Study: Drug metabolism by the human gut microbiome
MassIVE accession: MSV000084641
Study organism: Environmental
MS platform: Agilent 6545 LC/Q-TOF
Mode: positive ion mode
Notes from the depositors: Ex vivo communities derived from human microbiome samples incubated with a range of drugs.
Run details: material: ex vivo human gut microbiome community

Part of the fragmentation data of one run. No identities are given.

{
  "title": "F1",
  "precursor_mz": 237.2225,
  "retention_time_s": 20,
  "peaks": [
  {"MZ": 230.8363, "y": 8.4},
  {"MZ": 204.9975, "y": 6.9},
  {"MZ": 189.8989, "y": 16.7},
  {"MZ": 111.0971, "y": 5.2},
  {"MZ": 111.0880, "y": 19.9},
  {"MZ": 111.0814, "y": 35.7},
  {"MZ": 111.0736, "y": 100.0}
]
}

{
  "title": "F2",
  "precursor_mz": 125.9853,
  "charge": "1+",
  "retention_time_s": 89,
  "peaks": [
  {"MZ": 122.9930, "y": 4.9},
  {"MZ": 122.9813, "y": 9.0},
  {"MZ": 122.9662, "y": 7.0},
  {"MZ": 122.9584, "y": 36.0},
  {"MZ": 109.0707, "y": 5.2},
  {"MZ": 109.0487, "y": 8.2},
  {"MZ": 109.0261, "y": 100.0}
]
}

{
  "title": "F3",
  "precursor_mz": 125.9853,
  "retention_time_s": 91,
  "peaks": [
  {"MZ": 120.6039, "y": 32.0},
  {"MZ": 112.9494, "y": 100.0},
  {"MZ": 102.2354, "y": 26.9}
]
}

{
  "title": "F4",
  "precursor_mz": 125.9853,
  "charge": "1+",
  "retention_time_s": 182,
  "peaks": [
  {"MZ": 108.0446, "y": 6.0},
  {"MZ": 107.0474, "y": 6.3},
  {"MZ": 103.0581, "y": 91.7},
  {"MZ": 103.0487, "y": 100.0},
  {"MZ": 100.9600, "y": 17.1}
]
}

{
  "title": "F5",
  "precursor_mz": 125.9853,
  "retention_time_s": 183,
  "peaks": [
  {"MZ": 112.8644, "y": 11.6},
  {"MZ": 100.9856, "y": 4.3},
  {"MZ": 100.9682, "y": 27.5},
  {"MZ": 100.9591, "y": 100.0}
]
}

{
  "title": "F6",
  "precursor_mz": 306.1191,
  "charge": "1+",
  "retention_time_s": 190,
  "peaks": [
  {"MZ": 295.3446, "y": 29.0},
  {"MZ": 290.8815, "y": 18.2},
  {"MZ": 276.0912, "y": 21.9},
  {"MZ": 264.9258, "y": 16.1},
  {"MZ": 264.8423, "y": 27.7},
  {"MZ": 250.9182, "y": 46.4},
  {"MZ": 250.8951, "y": 17.7},
  {"MZ": 248.9634, "y": 22.9},
  {"MZ": 234.9025, "y": 63.2},
  {"MZ": 234.8947, "y": 39.4},
  {"MZ": 234.8558, "y": 18.3},
  {"MZ": 217.0892, "y": 18.1},
  {"MZ": 216.0965, "y": 18.6},
  {"MZ": 215.9970, "y": 29.8},
  {"MZ": 215.0840, "y": 100.0},
  {"MZ": 215.0732, "y": 56.5},
  {"MZ": 141.0983, "y": 18.6},
  {"MZ": 108.0407, "y": 20.5}
]
}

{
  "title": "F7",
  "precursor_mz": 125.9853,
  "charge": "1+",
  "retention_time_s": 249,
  "peaks": [
  {"MZ": 115.0746, "y": 13.1},
  {"MZ": 115.0578, "y": 100.0}
]
}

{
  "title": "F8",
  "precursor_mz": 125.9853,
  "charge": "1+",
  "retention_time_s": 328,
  "peaks": [
  {"MZ": 108.0442, "y": 11.2},
  {"MZ": 104.9088, "y": 18.4},
  {"MZ": 104.8952, "y": 100.0}
]
}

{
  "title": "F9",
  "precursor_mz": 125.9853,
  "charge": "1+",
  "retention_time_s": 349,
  "peaks": [
  {"MZ": 121.9177, "y": 4.2},
  {"MZ": 102.9804, "y": 26.4},
  {"MZ": 102.9676, "y": 100.0},
  {"MZ": 100.9567, "y": 66.4}
]
}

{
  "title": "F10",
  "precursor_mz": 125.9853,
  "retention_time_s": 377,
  "peaks": [
  {"MZ": 119.8012, "y": 23.8},
  {"MZ": 109.8187, "y": 30.8},
  {"MZ": 100.0894, "y": 31.2},
  {"MZ": 100.0823, "y": 75.9},
  {"MZ": 100.0763, "y": 100.0}
]
}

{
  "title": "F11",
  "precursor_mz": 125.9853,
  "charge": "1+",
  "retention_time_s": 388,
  "peaks": [
  {"MZ": 126.1032, "y": 6.2},
  {"MZ": 126.0944, "y": 20.2},
  {"MZ": 126.0813, "y": 100.0}
]
}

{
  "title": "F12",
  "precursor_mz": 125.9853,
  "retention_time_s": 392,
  "peaks": [
  {"MZ": 113.7064, "y": 24.5},
  {"MZ": 100.9738, "y": 23.8},
  {"MZ": 100.9597, "y": 100.0}
]
}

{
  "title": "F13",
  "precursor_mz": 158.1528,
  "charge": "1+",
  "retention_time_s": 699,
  "peaks": [
  {"MZ": 158.1541, "y": 62.4},
  {"MZ": 117.9353, "y": 11.7},
  {"MZ": 116.9780, "y": 9.9},
  {"MZ": 116.1084, "y": 13.6},
  {"MZ": 105.0320, "y": 18.0},
  {"MZ": 103.0955, "y": 20.9},
  {"MZ": 102.0906, "y": 100.0},
  {"MZ": 101.9311, "y": 5.5},
  {"MZ": 100.9583, "y": 16.7},
  {"MZ": 100.1153, "y": 15.2}
]
}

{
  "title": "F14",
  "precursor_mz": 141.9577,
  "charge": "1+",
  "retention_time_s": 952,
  "peaks": [
  {"MZ": 104.0080, "y": 100.0},
  {"MZ": 103.9540, "y": 13.3},
  {"MZ": 102.0134, "y": 15.5},
  {"MZ": 100.9309, "y": 40.7}
]
}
